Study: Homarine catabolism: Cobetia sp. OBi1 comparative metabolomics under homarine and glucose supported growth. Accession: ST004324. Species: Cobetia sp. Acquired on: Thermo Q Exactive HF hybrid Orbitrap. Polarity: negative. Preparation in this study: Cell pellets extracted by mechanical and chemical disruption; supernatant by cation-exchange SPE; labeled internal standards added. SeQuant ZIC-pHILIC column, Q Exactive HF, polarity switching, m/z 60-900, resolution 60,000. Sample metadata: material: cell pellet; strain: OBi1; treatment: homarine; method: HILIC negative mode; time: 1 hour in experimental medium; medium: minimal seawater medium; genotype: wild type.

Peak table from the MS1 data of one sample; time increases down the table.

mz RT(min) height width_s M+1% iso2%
248.080 8.18 5.3e4 36 - -
173.957 8.18 4.5e4 24 - -
239.140 8.18 4.0e4 54 - -
61.010 8.18 3.4e4 5 - -
156.996 8.18 3.2e4 6 - -
270.812 8.20 3.4e4 25 - -
110.035 8.21 2.1e5 17 - -
61.005 8.21 3.4e4 7 - -
94.913 8.23 4.0e4 21 - -
261.984 8.25 2.9e4 26 - -
114.935 8.27 2.4e5 19 - -
253.883 8.27 2.0e5 69 - -
324.002 8.27 4.5e4 11 - -
346.872 8.28 8.2e4 13 - -
261.729 8.28 7.2e4 11 - -
322.004 8.28 3.7e4 16 - -
162.066 8.28 3.7e4 44 - -
61.017 8.30 1.1e5 5 - -
348.869 8.30 7.4e4 25 - -
129.055 8.30 4.4e4 72 - -
257.733 8.32 2.0e5 11 - -
194.905 8.32 8.2e4 55 - -
255.735 8.32 7.3e4 11 - -
144.056 8.32 5.2e4 8 - -
177.077 8.32 4.3e4 12 - -
117.091 8.32 3.7e4 53 - -
259.731 8.33 1.9e5 11 - -
125.899 8.35 1.1e5 13 - -
212.131 8.35 5.1e4 54 - -
152.042 8.35 3.4e4 11 - -
124.121 8.37 1.8e5 26 - -
213.783 8.37 1.7e5 15 - -
116.070 8.37 1.6e5 29 - -
211.786 8.37 1.0e5 13 - -
180.812 8.37 9.2e4 17 - -
94.997 8.37 3.2e4 21 - -
98.955 8.37 3.0e4 21 - -
174.906 8.38 2.4e5 26 - -
215.781 8.38 1.3e5 15 - -
136.012 8.38 8.1e4 16 - -
140.871 8.38 6.7e4 28 - -
127.896 8.38 3.9e4 42 - -
178.814 8.40 1.9e5 21 - -
278.055 8.40 5.9e4 13 - -
217.778 8.40 3.7e4 14 - -
150.041 8.43 2.7e5 16 - -
61.002 8.43 9.6e4 10 - -
139.937 8.43 3.6e4 10 - -
176.817 8.45 1.2e5 19 - -
312.926 8.47 6.6e4 25 - -
155.026 8.47 6.1e4 15 - -
154.042 8.47 6.1e4 15 - -
125.899 8.48 9.0e4 20 - -
314.923 8.48 4.4e4 28 - -
201.113 8.48 3.7e4 13 - -
189.016 8.50 8.1e4 16 - -
185.021 8.50 8.0e4 20 - -
138.874 8.52 2.0e5 32 - -
191.013 8.52 3.8e4 14 - -
156.995 8.52 3.3e4 8 - -
136.876 8.53 1.8e5 29 - -
230.952 8.53 1.5e5 20 - -
221.154 8.53 3.3e4 23 - -
232.950 8.55 1.5e5 22 - -
116.892 8.55 8.2e4 19 - -
310.928 8.55 3.8e4 20 - -
135.894 8.57 1.2e5 81 - -
243.062 8.57 1.0e5 17 - -
164.034 8.57 4.1e4 24 - -
187.002 8.58 7.2e4 10 - -
156.042 8.58 4.2e4 16 - -
146.071 8.58 4.0e4 11 - -
374.868 8.58 3.8e4 13 - -
188.999 8.58 3.2e4 9 - -
242.103 8.60 5.0e4 27 - -
376.866 8.60 3.5e4 26 - -
152.022 8.60 3.3e4 16 - -
93.019 8.62 1.1e5 7 - -
256.059 8.62 9.3e4 15 - -
114.894 8.62 8.8e4 20 - -
118.040 8.62 7.9e4 12 - -
173.828 8.62 7.9e4 22 - -
218.103 8.62 4.0e4 12 - -
270.973 8.62 3.8e4 26 - -
120.030 8.62 3.4e4 14 - -
173.082 8.62 3.1e4 19 - -
171.831 8.63 2.4e5 35 - -
210.059 8.63 2.1e5 15 - -
74.961 8.63 7.8e4 46 - -
174.946 8.63 6.7e4 23 - -
172.948 8.63 6.7e4 15 - -
157.907 8.63 4.8e4 17 - -
212.876 8.63 4.7e4 9 - -
162.041 8.63 4.3e4 14 - -
158.016 8.63 4.0e4 51 - -
121.040 8.63 3.4e4 30 - -
65.013 8.67 1.8e5 7 - -
136.051 8.67 1.1e5 14 - -
108.019 8.67 9.6e4 16 - -
131.035 8.67 9.3e4 13 - -
268.976 8.67 8.7e4 24 - -
266.978 8.67 7.1e4 18 - -
269.055 8.67 4.9e4 17 - -
84.019 8.67 4.8e4 34 - -
67.029 8.67 4.4e4 16 - -
103.014 8.67 3.6e4 17 - -
164.839 8.67 3.6e4 39 - -
118.950 8.67 3.5e4 46 - -
258.080 8.67 3.2e4 21 - -
258.056 8.67 3.0e4 10 - -
216.088 8.67 3.0e4 19 - -
273.101 8.68 4.3e4 20 - -
118.889 8.68 4.2e4 20 - -
76.958 8.68 3.3e4 22 - -
297.153 8.68 3.1e4 51 - -
96.921 8.72 1.0e5 15 - -
128.071 8.72 9.7e4 12 - -
155.910 8.72 6.1e4 22 - -
131.956 8.72 4.9e4 44 - -
123.008 8.72 3.4e4 38 - -
129.029 8.72 3.2e4 8 - -
336.898 8.73 1.1e5 38 34 -
82.971 8.73 9.1e4 12 - -
212.928 8.73 8.7e4 64 - -
122.035 8.73 7.8e4 18 - -
235.953 8.73 5.3e4 27 - -
137.891 8.73 5.2e4 52 - -
159.011 8.73 3.1e4 23 - -
116.024 8.73 3.0e4 9 - -
288.909 8.75 2.3e5 61 - -
132.899 8.75 6.8e4 31 - -
238.127 8.75 3.6e4 30 - -
170.996 8.75 3.6e4 36 - -
88.987 8.77 1.4e5 5 - -
227.023 8.77 5.9e4 33 - -
96.921 8.79 1.1e5 5 - -
335.902 8.79 3.4e4 39 - -
287.911 8.82 1.0e5 47 - -
150.886 8.82 3.1e4 23 - -
259.921 8.83 4.5e4 28 - -
315.905 8.83 4.2e4 26 - -
331.919 8.85 1.8e5 28 - -
314.905 8.85 1.6e5 33 - -
114.935 8.87 2.0e5 6 - -
96.921 8.87 1.4e5 9 - -
188.092 8.87 1.1e5 29 - -
125.899 8.87 7.3e4 28 - -
178.053 8.87 3.2e4 48 - -
223.029 8.88 1.4e5 29 - -
130.995 8.88 1.3e5 80 - -
197.807 8.88 1.3e5 21 - -
225.026 8.88 1.2e5 32 - -
195.810 8.88 9.3e4 24 - -
276.932 8.90 1.2e5 42 - -
311.912 8.90 9.7e4 33 - -
61.001 8.90 9.1e4 7 - -
96.951 8.90 6.4e4 10 - -
390.886 8.90 6.2e4 37 - -
199.804 8.90 5.6e4 24 - -
152.883 8.90 3.6e4 32 - -
319.007 8.90 3.5e4 14 - -
107.037 8.90 3.0e4 13 - -
260.918 8.90 3.0e4 26 - -
332.916 8.92 2.9e5 29 18 -
329.923 8.92 1.5e5 32 - -
162.838 8.92 5.8e4 11 - -
277.931 8.92 3.6e4 29 - -
366.886 8.92 3.4e4 53 - -
258.921 8.93 2.4e5 35 - -
196.064 8.93 1.1e5 63 - -
257.925 8.93 7.2e4 25 - -
414.875 8.93 2.9e4 14 - -
313.908 8.95 9.3e4 37 - -
173.082 8.95 4.6e4 16 - -
275.935 8.95 3.9e4 37 - -
192.805 8.95 3.4e4 64 - -
473.282 8.95 3.3e4 48 - -
289.908 8.97 4.1e4 40 - -
128.998 8.98 1.9e5 50 - -
173.957 8.98 3.6e4 32 - -
61.004 8.98 3.5e4 15 - -
132.953 9.00 2.7e5 6 - -
91.021 9.00 1.1e5 32 - -
233.924 9.00 5.2e4 60 - -
96.921 9.03 1.4e5 22 - -
214.080 9.03 1.1e5 11 - -
125.034 9.03 8.4e4 17 - -
112.014 9.03 7.0e4 69 - -
194.803 9.05 7.4e4 30 - -
364.889 9.05 6.8e4 54 - -
132.992 9.05 3.7e4 22 - -
145.051 9.06 1.9e5 9 - -
131.035 9.06 1.1e5 8 - -
171.066 9.06 1.0e5 11 - -
148.051 9.06 1.0e5 9 - -
157.051 9.06 9.3e4 11 - -
133.051 9.06 8.7e4 9 - -
122.035 9.06 8.3e4 9 - -
90.009 9.06 5.4e4 8 - -
198.078 9.06 4.0e4 7 - -
